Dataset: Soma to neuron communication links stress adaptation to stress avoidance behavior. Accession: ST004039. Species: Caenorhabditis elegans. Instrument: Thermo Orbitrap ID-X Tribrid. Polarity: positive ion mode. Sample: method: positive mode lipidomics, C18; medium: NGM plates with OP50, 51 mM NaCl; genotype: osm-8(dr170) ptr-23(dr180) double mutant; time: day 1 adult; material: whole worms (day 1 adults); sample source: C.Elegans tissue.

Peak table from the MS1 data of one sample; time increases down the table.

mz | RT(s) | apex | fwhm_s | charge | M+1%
469.498 | 862 | 1.2e6 | 8 | 1 | 35
1299.162 | 862 | 1.2e6 | 6 | 1 | 80
433.477 | 862 | 6.4e5 | 8 | 1 | 34
1415.165 | 862 | 5.2e5 | 6 | 1 | 75
1441.181 | 862 | 4.8e5 | 6 | 1 | 79
700.645 | 862 | 3.5e5 | 8 | 1 | 55
1463.160 | 862 | 2.0e5 | 6 | - | -
1437.144 | 862 | 1.9e5 | 8 | 1 | 62
769.608 | 862 | 1.7e5 | 8 | - | -
550.629 | 862 | 1.4e5 | 20 | 1 | 52
632.525 | 863 | 6.6e5 | 9 | 1 | 42
742.692 | 863 | 5.5e5 | 8 | 1 | 53
1304.117 | 863 | 4.8e5 | 6 | 1 | 96
714.661 | 863 | 3.3e5 | 8 | - | -
620.525 | 863 | 2.7e5 | 12 | 1 | 36
776.580 | 863 | 2.5e5 | 8 | 1 | 52
679.527 | 863 | 1.7e5 | 8 | - | -
838.632 | 865 | 1.7e6 | 11 | 1 | 57
344.207 | 865 | 2.0e5 | 23 | - | -
804.551 | 865 | 1.4e5 | 8 | - | -
686.572 | 866 | 8.8e5 | 9 | 1 | 48
663.496 | 866 | 8.4e5 | 9 | - | -
796.621 | 866 | 5.1e5 | 9 | 1 | 43
364.233 | 866 | 4.2e5 | 23 | - | -
408.259 | 866 | 3.9e5 | 21 | 1 | 17
404.264 | 866 | 3.8e5 | 23 | 1 | 22
448.291 | 866 | 3.4e5 | 24 | 1 | 24
392.264 | 866 | 3.1e5 | 21 | - | -
684.556 | 866 | 2.3e5 | 8 | - | -
378.249 | 866 | 1.7e5 | 21 | - | -
406.280 | 866 | 1.4e5 | 21 | - | -
772.585 | 868 | 4.1e5 | 9 | - | -
420.259 | 868 | 3.7e5 | 24 | - | -
688.528 | 868 | 2.9e5 | 9 | 1 | 42
352.233 | 868 | 2.6e5 | 21 | - | -
478.389 | 868 | 2.5e5 | 21 | 1 | 34
432.296 | 868 | 2.3e5 | 23 | - | -
446.275 | 868 | 2.0e5 | 24 | - | -
360.202 | 868 | 1.8e5 | 97 | - | -
450.306 | 868 | 1.6e5 | 23 | - | -
748.525 | 868 | 1.5e5 | 6 | - | -
406.244 | 869 | 4.7e5 | 24 | 1 | 24
834.598 | 869 | 3.6e5 | 9 | 1 | 42
870.670 | 869 | 2.9e5 | 8 | - | -
466.301 | 869 | 1.5e5 | 21 | - | -
766.536 | 871 | 5.3e5 | 9 | 1 | 44
850.632 | 871 | 4.4e5 | 9 | 1 | 60
740.559 | 871 | 3.0e5 | 15 | 1 | 55
756.554 | 871 | 2.9e5 | 9 | 1 | 50
462.306 | 871 | 2.1e5 | 24 | - | -
478.301 | 871 | 1.8e5 | 24 | - | -
1458.090 | 871 | 1.8e5 | 6 | - | -
362.217 | 872 | 7.6e5 | 27 | - | -
728.559 | 872 | 6.5e5 | 11 | 1 | 54
794.606 | 872 | 6.1e5 | 9 | 1 | 47
1488.100 | 872 | 5.5e5 | 8 | 1 | 97
760.585 | 872 | 2.8e5 | 20 | 1 | 47
1450.085 | 872 | 2.4e5 | 6 | - | -
255.123 | 872 | 1.6e5 | 178 | - | -
294.191 | 872 | 1.5e5 | 23 | - | -
390.212 | 872 | 1.4e5 | 24 | - | -
253.180 | 872 | 1.4e5 | 216 | - | -
436.342 | 874 | 1.1e6 | 21 | 1 | 28
378.212 | 874 | 6.7e5 | 337 | - | -
1476.101 | 874 | 4.7e5 | 8 | 1 | 95
764.557 | 874 | 2.5e5 | 6 | 1 | 31
348.202 | 874 | 2.2e5 | 27 | - | -
849.602 | 874 | 2.2e5 | 8 | 1 | 70
434.238 | 874 | 2.0e5 | 26 | - | -
404.228 | 874 | 1.7e5 | 24 | - | -
446.311 | 874 | 1.7e5 | 21 | - | -
322.186 | 874 | 1.6e5 | 306 | - | -
325.201 | 874 | 1.6e5 | 254 | - | -
506.332 | 874 | 1.5e5 | 24 | - | -
784.621 | 875 | 1.2e6 | 9 | 1 | 50
833.637 | 875 | 5.8e5 | 8 | 1 | 55
318.191 | 875 | 5.5e5 | 59 | - | -
413.266 | 875 | 4.6e5 | 21 | 1 | 32
790.640 | 875 | 3.8e5 | 8 | 1 | 58
464.285 | 875 | 2.7e5 | 23 | - | -
304.176 | 875 | 2.3e5 | 24 | - | -
374.254 | 875 | 2.3e5 | 24 | - | -
438.270 | 875 | 1.7e5 | 24 | - | -
494.296 | 875 | 1.6e5 | 21 | - | -
676.528 | 875 | 1.5e5 | 8 | - | -
826.632 | 877 | 1.1e6 | 9 | 1 | 55
805.607 | 877 | 1.0e6 | 8 | 1 | 44
788.580 | 877 | 9.0e5 | 9 | 1 | 50
1464.102 | 877 | 7.8e5 | 6 | 1 | 86
754.536 | 877 | 5.9e5 | 9 | 1 | 42
339.289 | 877 | 4.9e5 | 9 | 1 | 24
634.541 | 877 | 4.3e5 | 8 | - | -
538.313 | 877 | 3.9e5 | 8 | 1 | 36
810.562 | 877 | 2.9e5 | 8 | - | -
829.640 | 877 | 2.5e5 | 9 | 1 | 52
520.302 | 877 | 2.2e5 | 8 | 1 | 40
422.275 | 877 | 2.1e5 | 20 | - | -
875.685 | 877 | 1.4e5 | 6 | - | -
772.622 | 878 | 1.2e6 | 8 | 1 | 50
746.606 | 878 | 2.5e5 | 9 | 1 | 41
